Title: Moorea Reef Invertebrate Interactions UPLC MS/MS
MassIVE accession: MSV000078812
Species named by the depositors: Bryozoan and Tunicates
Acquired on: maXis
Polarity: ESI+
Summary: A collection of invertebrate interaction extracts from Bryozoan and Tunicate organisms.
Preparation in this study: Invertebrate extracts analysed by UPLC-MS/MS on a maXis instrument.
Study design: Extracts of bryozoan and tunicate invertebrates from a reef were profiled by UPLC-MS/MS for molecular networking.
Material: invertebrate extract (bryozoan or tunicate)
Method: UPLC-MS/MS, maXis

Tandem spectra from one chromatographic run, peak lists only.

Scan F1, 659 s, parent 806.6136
strong (>30%): 184.074 806.610 804.599 643.593 362.941 555.438 99.005 615.523 618.319 226.950 747.492 465.219 569.481 745.512 240.266 535.327 542.437 804.638

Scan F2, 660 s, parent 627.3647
strong (>30%): 491.384 627.361 492.384 491.442 625.617
medium (5-30%): 226.947 625.348 559.362 158.966 362.914 151.143 493.399 318.245 151.111 351.177 494.406 380.750 386.242

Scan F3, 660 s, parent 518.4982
strong (>30%): 500.486 515.235 501.483 500.718 262.252 109.099 264.265 280.295 267.133 133.020 357.414 281.265 111.112 257.157 460.338 516.480 256.268 307.152

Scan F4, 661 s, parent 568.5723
strong (>30%): 568.564 284.293 226.950 312.322
medium (5-30%): 311.293 158.959 283.258 285.294 227.252 278.185 509.435 566.163 501.520 311.359 177.100 237.115 311.206 332.212

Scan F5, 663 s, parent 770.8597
strong (>30%): 226.950 430.914 362.925
medium (5-30%): 294.939 767.716 491.372 767.615 346.289 158.965 589.498 162.030 161.016 198.098 337.193 363.932 708.529 488.242 634.873

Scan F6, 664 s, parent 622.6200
strong (>30%): 338.341 311.294 620.586 226.951 352.884 313.295 216.920 200.949 619.566 119.084 312.301 158.961 120.960 279.020 186.218 620.409 427.725 492.394

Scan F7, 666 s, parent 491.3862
strong (>30%): 491.386 158.960 357.154 357.244 471.276 285.096 355.018 489.374 442.184 488.403 142.055 226.947 293.121 397.192 226.972 371.350 216.916 489.298

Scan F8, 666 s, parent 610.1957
strong (>30%): 355.074 283.259 356.074 606.538 569.396 551.359 315.313 200.953 299.066 226.941 256.261 270.977 607.347 133.980 135.002 140.056 405.308 149.042

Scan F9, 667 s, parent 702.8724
strong (>30%): 430.913 362.925 226.949
medium (5-30%): 498.892 566.898 431.910 325.273 336.207 158.964 699.583 294.940 634.413 499.911 343.264 429.884 339.289 228.952 235.135

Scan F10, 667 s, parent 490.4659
strong (>30%): 490.459
medium (5-30%): 357.162 158.983 265.131 137.055 401.338 324.226 226.955 245.099 91.904 435.776 362.349 158.962 303.264 217.077 430.354 353.196 354.157

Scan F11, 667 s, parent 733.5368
strong (>30%): 226.950 731.669 578.477 598.500 677.470 664.495 158.961 676.463 178.021 679.495
medium (5-30%): 663.490 579.493 580.501 430.909 373.243 301.900 662.519 730.550

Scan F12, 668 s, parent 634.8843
strong (>30%): 226.951
medium (5-30%): 158.961 362.924 167.977 227.953 228.952 573.365 356.347 430.926 347.256 234.130 419.360
weak (<5%): 569.328 382.239 214.912 540.525 115.086 311.286

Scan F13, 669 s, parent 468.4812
strong (>30%): 230.248 212.236 151.148
medium (5-30%): 172.116 235.126 286.310 465.244 277.147 283.265 434.250 226.949 399.282 214.259 284.267 450.481 137.133 451.495 213.230

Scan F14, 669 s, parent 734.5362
strong (>30%): 226.948 676.455 362.922 702.871 430.914 687.943 732.553 732.612 158.964 566.878 578.477 619.413 439.068 618.759
medium (5-30%): 184.075 463.448 498.895 280.991

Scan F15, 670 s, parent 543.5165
strong (>30%): 226.949 510.315 311.287 132.987 540.533 474.319 479.283 158.962 541.844 367.887 285.295 298.912 476.474 244.919 329.195 523.324 432.400 541.455

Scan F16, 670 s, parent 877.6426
strong (>30%): 621.387 500.363 532.404 226.954 265.187 647.560 875.617 622.409 749.788 182.877 476.348 252.867 822.557
medium (5-30%): 131.087 339.032 429.695 121.096 621.518

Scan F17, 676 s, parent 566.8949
strong (>30%): 226.950 158.964
medium (5-30%): 564.519 563.512 90.978 284.295 262.252 285.302 311.293 280.261 141.951 522.322 230.927
weak (<5%): 430.916 362.916 158.886 226.992 88.110

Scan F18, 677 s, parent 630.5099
strong (>30%): 562.512 226.949
medium (5-30%): 563.517 158.964 362.926 220.919 564.526 227.957 627.600 294.936 513.510 95.083 627.542 270.221 193.165 294.281 334.164 349.171

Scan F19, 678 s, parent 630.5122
strong (>30%): 226.951 562.514 563.521
medium (5-30%): 158.961 294.938 133.128 377.308 563.822 628.395 420.207 564.526 176.964 628.417 205.118 288.276 292.969 234.206 359.104

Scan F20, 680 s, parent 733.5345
strong (>30%): 362.922 578.492 226.955 677.467 676.468 557.541 663.459 260.871 324.951
medium (5-30%): 216.920 349.235 158.966 178.020 498.905 550.560 556.841 665.502 371.260

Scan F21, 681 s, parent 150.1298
strong (>30%): 134.097 135.104 120.079 136.105 122.095 82.982 121.081
medium (5-30%): 95.896 105.068 132.068 133.076 119.057 148.109

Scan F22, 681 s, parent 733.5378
strong (>30%): 226.953 676.463 178.025 158.963 498.899 733.542 731.492 634.871 578.483 90.976 377.162 395.002
medium (5-30%): 352.936 730.513 357.359 515.876 677.488 253.101

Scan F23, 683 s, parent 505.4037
strong (>30%): 505.401
medium (5-30%): 503.277 226.970 503.315 305.179 264.235 243.120 417.379 137.128 197.080 297.216 379.216 473.146 184.893 302.174 264.129 375.318 301.203

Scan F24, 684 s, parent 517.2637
strong (>30%): 517.260 226.951 106.950
medium (5-30%): 483.773 489.266 175.953 293.169 459.342 448.865 381.333 231.841 158.956 431.349 447.307 346.318 515.455 401.231 107.964

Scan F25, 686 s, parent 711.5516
strong (>30%): 647.553 648.568 556.514
medium (5-30%): 557.510 226.947 629.571 664.470 641.461 640.512 711.557 506.404 572.499 349.724 709.532 255.206 177.160 411.317 625.577

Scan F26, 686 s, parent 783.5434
strong (>30%): 647.556 447.904 184.072 405.296 175.212
medium (5-30%): 648.616 182.081 781.733 106.073 417.296 325.068 174.139 556.875 308.233 678.635 652.762 208.001 434.295

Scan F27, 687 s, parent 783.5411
strong (>30%): 647.565 648.562 226.951 430.905 182.089 447.907 175.117 781.729 187.045 643.496 167.058 122.107 158.964 184.070 249.138 197.080 242.922 289.215

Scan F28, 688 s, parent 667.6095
strong (>30%): 226.947 283.269 362.915 311.294 430.906
medium (5-30%): 149.134 601.500 327.216 415.365 164.008 189.082 130.161 410.293 158.964 382.359 451.853 502.990 269.969

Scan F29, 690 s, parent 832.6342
strong (>30%): 226.949 832.639 420.882 566.890 430.915 184.081 700.030 829.615 254.186 357.260 647.530 253.196 362.925
medium (5-30%): 798.945 345.250 164.919 761.620 158.958

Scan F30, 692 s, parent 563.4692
strong (>30%): 226.951 158.962
medium (5-30%): 494.407 493.396 278.278 293.302 483.865 47.002 159.970 561.340 364.860 264.261 560.836 123.039 456.307 561.156 561.353 292.298

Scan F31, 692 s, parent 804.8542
strong (>30%): 226.950 802.567 158.961 643.975 802.591 514.858 628.508 567.905 702.862 802.272 231.935 460.929 294.946 362.919 670.195 618.560 788.350 498.914

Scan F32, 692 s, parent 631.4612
strong (>30%): 226.951 158.965
medium (5-30%): 362.930 563.453 564.473 276.941 294.935 569.456 562.146 457.285
weak (<5%): 360.208 220.789 564.974 403.337 495.307 629.547 195.136 55.042

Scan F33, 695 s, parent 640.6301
strong (>30%): 640.622 312.322
medium (5-30%): 356.347 226.950 627.468 283.286 162.938 298.005 362.921 541.126 493.004 430.918 131.869 253.094 228.961 554.412 364.944 367.063

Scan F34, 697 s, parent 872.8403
strong (>30%): 226.948 498.894 804.587 501.370 592.418 547.336 532.419 600.810 275.132 396.256 430.926 159.139 270.991 362.987 869.650 584.420 869.572 235.026

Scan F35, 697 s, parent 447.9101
strong (>30%): 368.720 115.995 191.079 102.013 132.988 158.964 445.330 376.904 445.216 387.233 106.946 430.331 259.024 436.713 107.969 174.934 327.182 445.292

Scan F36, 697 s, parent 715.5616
strong (>30%): 647.559 226.958 712.459 430.916 388.863 648.561 158.965 502.885 504.260 557.555 576.624 433.315 440.933 498.333 712.621 373.279 576.541 547.415

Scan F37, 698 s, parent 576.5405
strong (>30%): 576.536
medium (5-30%): 573.484 574.441 226.948 513.313 216.920 142.068 408.215 448.858 463.330 500.110 165.083 574.524 294.289 157.104 264.120 212.204 295.282

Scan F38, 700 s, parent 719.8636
strong (>30%): 226.950 378.895 155.014 189.165 184.073 381.186 238.125 102.081 230.931 285.074 681.468
medium (5-30%): 93.067 175.956 648.508 717.505 362.942 649.415 648.584

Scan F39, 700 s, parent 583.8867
strong (>30%): 226.950 311.940 242.922 581.323 466.219 312.291 304.031 513.340 522.515 310.919 378.908 582.340
medium (5-30%): 368.216 312.931 399.286 379.921 416.892 283.257

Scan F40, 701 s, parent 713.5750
strong (>30%): 556.511 713.575 711.667
medium (5-30%): 226.950 647.556 538.505 576.543 431.908 430.917 193.966 474.432 587.482 287.082 400.276 309.199 557.503 625.293 109.102

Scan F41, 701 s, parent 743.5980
strong (>30%): 226.954 743.597 741.524 184.074 741.586 265.952 271.256 437.300 301.245 241.201 696.578 361.177
medium (5-30%): 563.535 740.732 158.964 336.931 677.601 406.945

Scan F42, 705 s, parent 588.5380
strong (>30%): 588.532 158.963 585.519 226.952 585.360 343.186 566.355 195.110 363.261 177.089 560.595 352.908 137.102 457.348 210.947 240.913 230.921 321.189

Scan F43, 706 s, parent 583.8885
strong (>30%): 226.952 386.382 243.935 244.964 328.314 581.315 582.374 565.380 452.059 242.925 581.013 175.025 309.173 447.209
medium (5-30%): 106.948 538.823 158.960 257.074

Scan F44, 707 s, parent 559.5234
strong (>30%): 559.517 226.952 158.962
medium (5-30%): 357.153 298.915 362.270 222.907 311.286 84.937 162.940 484.369 483.284 557.342 217.926 275.226 261.134 557.441 218.981

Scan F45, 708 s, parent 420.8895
strong (>30%): 419.278 321.147 221.052 419.223 216.925 299.914 419.240 158.967 419.164 334.238 388.733 90.870 218.914 333.275 356.212 353.275 179.072 377.150

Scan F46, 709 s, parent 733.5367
strong (>30%): 226.950 676.470 578.492
medium (5-30%): 184.076 362.930 158.964 566.885 634.880 677.474 430.912 733.536 439.375 127.109 392.195 677.579 701.130 729.584 363.949

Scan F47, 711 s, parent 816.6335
strong (>30%): 816.627 268.953 430.916 184.070 375.274 641.560 440.347 752.556 251.177 294.933 761.531 757.628 458.349 226.958 271.098 757.507 360.848 430.949

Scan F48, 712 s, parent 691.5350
strong (>30%): 216.918 226.948 294.934 349.985 362.920 399.273 499.788 689.189 329.364 175.036 539.614 226.970 688.695 135.003 689.444 309.275 502.883 256.211

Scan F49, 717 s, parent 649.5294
strong (>30%): 226.950 243.950 647.570 158.961 296.324
medium (5-30%): 175.950 349.193 579.308 160.073 457.264 490.335 647.472 242.921 487.516 338.959 295.161 472.902 645.460

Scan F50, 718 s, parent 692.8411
strong (>30%): 226.953 216.926 184.077
medium (5-30%): 437.329 158.965 163.140 282.305 362.918 624.832 626.529 134.997 570.484 690.636 356.053 434.879 282.102 638.439 409.302

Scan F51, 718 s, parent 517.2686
strong (>30%): 158.960 217.074 503.488 68.066 510.313 514.793 515.472 381.188 515.231 226.945 108.946 515.429 147.178 345.160 515.324 121.098 429.755 515.397

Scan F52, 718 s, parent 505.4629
strong (>30%): 135.984 158.978 503.270 243.944 321.260 471.138 371.165 277.169 367.149 503.819 301.201 349.263 389.296 443.352 415.181 180.987 320.187 503.163

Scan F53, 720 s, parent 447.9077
strong (>30%): 178.985 445.221 101.022 155.063 189.983 213.273 381.275 179.995 123.085 233.142 265.177 107.964 165.082 446.345 251.120 209.117 207.094 380.172

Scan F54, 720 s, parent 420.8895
strong (>30%): 216.923 419.272 419.230 419.323 146.838 298.355 254.279 123.041 198.992 237.110 218.922 359.256 249.176 235.138 363.194 419.189 221.061 316.268

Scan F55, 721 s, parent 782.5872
strong (>30%): 405.300 446.891 779.589 317.975 373.032 371.167 779.745 168.075 430.978 577.515 555.475 184.076 293.285 398.871 179.178 193.083 207.991 262.253

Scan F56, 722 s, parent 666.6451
strong (>30%): 226.949 362.926 666.637 430.910 158.961
medium (5-30%): 335.157 294.940 315.907 420.904 520.518 533.339 664.449 167.115 310.171 428.289 646.597 203.180 603.491

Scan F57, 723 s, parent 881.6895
strong (>30%): 226.952 430.910 881.678 275.130 218.222 406.960 213.166 877.712 261.179 373.116 111.905 542.987 362.925 683.634 816.548 864.771 879.715 565.707

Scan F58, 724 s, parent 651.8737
strong (>30%): 226.953 242.924 120.996 613.421 296.297 174.930 379.912
medium (5-30%): 310.921 279.280 243.943 362.937 617.591 278.278 308.995 123.043 309.992 294.936 158.961

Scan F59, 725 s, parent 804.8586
strong (>30%): 226.954 362.927 430.921 770.844 498.898 336.214 158.960 567.919 135.970 760.818 602.276 702.857 801.557 421.890 533.436 660.714 802.604 672.636

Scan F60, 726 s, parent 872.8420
strong (>30%): 226.949
medium (5-30%): 430.916 242.927 638.540 749.786 756.664 158.964 500.370 205.078 431.914 294.936 498.908 845.826 462.934 443.290 566.976 611.246 227.176
